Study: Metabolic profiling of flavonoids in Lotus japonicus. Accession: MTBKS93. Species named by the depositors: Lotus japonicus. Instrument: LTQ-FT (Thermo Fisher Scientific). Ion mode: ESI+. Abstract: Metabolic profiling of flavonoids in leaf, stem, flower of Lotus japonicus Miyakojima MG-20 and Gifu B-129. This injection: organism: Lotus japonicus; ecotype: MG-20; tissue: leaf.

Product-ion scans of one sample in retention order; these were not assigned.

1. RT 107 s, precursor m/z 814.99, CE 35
strong (>30%): 437.86 439.88
medium (5-30%): 241.98 343.87 345.95 438.89 440.89 441.74 441.95 533.91

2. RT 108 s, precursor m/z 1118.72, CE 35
strong (>30%): 1101.39
medium (5-30%): 610.43 654.41 665.49 983.55 1043.31 1072.04 1073.52 1098.58 1100.77

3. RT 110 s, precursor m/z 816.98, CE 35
strong (>30%): 437.92 439.91 441.89
medium (5-30%): 241.97 343.92 345.86 347.86 438.95 440.90 533.80

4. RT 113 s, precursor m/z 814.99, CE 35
strong (>30%): 437.88 439.83 441.87
medium (5-30%): 241.94 343.85 345.93 438.82 440.82 531.85 533.92

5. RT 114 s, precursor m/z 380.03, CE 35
strong (>30%): 310.87 311.87
medium (5-30%): 309.82 312.85
weak (<5%): 337.64 337.81 338.59 339.73

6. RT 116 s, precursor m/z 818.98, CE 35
strong (>30%): 439.90 441.92
medium (5-30%): 345.88 347.86 437.88 440.87 442.87 443.78 535.73 535.90

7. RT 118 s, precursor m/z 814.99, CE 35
strong (>30%): 437.91 439.87
medium (5-30%): 241.92 343.91 345.82 438.89 441.85 531.70 531.93 533.96

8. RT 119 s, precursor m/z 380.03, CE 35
strong (>30%): 310.86 311.86
medium (5-30%): 309.85 312.82
weak (<5%): 337.66 338.81 338.99 339.53 339.73

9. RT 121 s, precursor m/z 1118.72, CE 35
strong (>30%): 1101.31 1101.64
medium (5-30%): 637.12 920.45 1012.18 1043.31 1052.85 1071.51 1072.90 1078.75

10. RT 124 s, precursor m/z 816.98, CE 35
strong (>30%): 437.83 439.87 441.90
medium (5-30%): 241.92 343.87 345.88 347.82 438.74 440.96 533.86

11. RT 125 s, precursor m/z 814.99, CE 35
strong (>30%): 437.83 439.79
medium (5-30%): 343.92 345.82 345.99 438.71 438.94 440.73 441.90 533.87

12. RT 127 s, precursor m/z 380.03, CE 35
strong (>30%): 310.89 311.87
medium (5-30%): 309.91 312.84
weak (<5%): 337.69 338.72 339.67 360.91

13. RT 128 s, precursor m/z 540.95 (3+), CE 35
strong (>30%): 736.26 736.84 737.30
medium (5-30%): 491.13 491.45 509.62 509.94 525.59 525.81 737.73

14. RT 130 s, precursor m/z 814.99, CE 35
strong (>30%): 437.92 439.90
medium (5-30%): 343.86 345.73 345.95 438.87 440.85 441.84 531.85 533.83

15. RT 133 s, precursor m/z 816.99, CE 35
strong (>30%): 437.90 439.86 441.87
medium (5-30%): 241.92 343.90 345.90 440.87 533.87 535.88 619.00

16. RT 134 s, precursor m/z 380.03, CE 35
strong (>30%): 310.90 311.87
medium (5-30%): 309.95 312.82
weak (<5%): 337.74 338.69 339.72

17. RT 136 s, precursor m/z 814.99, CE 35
strong (>30%): 437.87 439.86
medium (5-30%): 241.98 343.88 345.88 438.86 441.93 531.84 533.64 533.90

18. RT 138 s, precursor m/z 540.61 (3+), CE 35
strong (>30%): 736.28 736.74 737.22
medium (5-30%): 491.07 491.33 509.42 509.67 525.72 680.17 737.77

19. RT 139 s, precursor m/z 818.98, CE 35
strong (>30%): 439.87 441.88
medium (5-30%): 345.93 347.86 437.82 440.88 442.94 443.88 533.95 786.36

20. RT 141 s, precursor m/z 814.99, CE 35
strong (>30%): 437.91 439.90
medium (5-30%): 343.91 345.74 345.90 438.89 440.89 441.92 531.86 533.90

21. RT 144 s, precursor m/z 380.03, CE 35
strong (>30%): 310.94 311.87
medium (5-30%): 309.91 312.84
weak (<5%): 337.68 338.65 339.67

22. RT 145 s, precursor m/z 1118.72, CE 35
strong (>30%): 986.74 1101.29
medium (5-30%): 500.18 649.21 709.40 760.15 944.42 1021.59 1070.82 1082.64

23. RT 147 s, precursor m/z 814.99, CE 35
strong (>30%): 437.83 439.87
medium (5-30%): 343.91 345.88 438.82 439.02 440.87 441.91 531.83 533.87

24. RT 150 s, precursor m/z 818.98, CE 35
strong (>30%): 439.90 441.90
medium (5-30%): 345.92 347.82 437.92 440.91 442.86 443.83 533.84 535.92

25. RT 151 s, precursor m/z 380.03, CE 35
strong (>30%): 310.91 311.86
medium (5-30%): 309.87 312.86
weak (<5%): 337.73 337.91 338.76 339.67 360.96 362.00

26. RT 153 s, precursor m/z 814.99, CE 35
strong (>30%): 437.92 439.87
medium (5-30%): 343.84 345.79 438.90 440.87 441.83 457.29 531.92 533.92

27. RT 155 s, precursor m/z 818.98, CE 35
strong (>30%): 439.90 441.89
medium (5-30%): 242.00 345.86 347.89 437.97 440.84 442.88 443.82 535.90

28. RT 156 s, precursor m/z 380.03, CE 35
strong (>30%): 310.96 311.91
medium (5-30%): 309.93 312.90
weak (<5%): 337.77 338.74 339.53 339.72

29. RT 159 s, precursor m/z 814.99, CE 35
strong (>30%): 437.87 439.87
medium (5-30%): 241.93 343.85 345.89 438.82 440.82 441.88 531.97 533.86

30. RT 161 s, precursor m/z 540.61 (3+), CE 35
strong (>30%): 736.33 736.71
medium (5-30%): 491.12 491.52 509.54 509.93 510.19 525.48 525.74 737.27
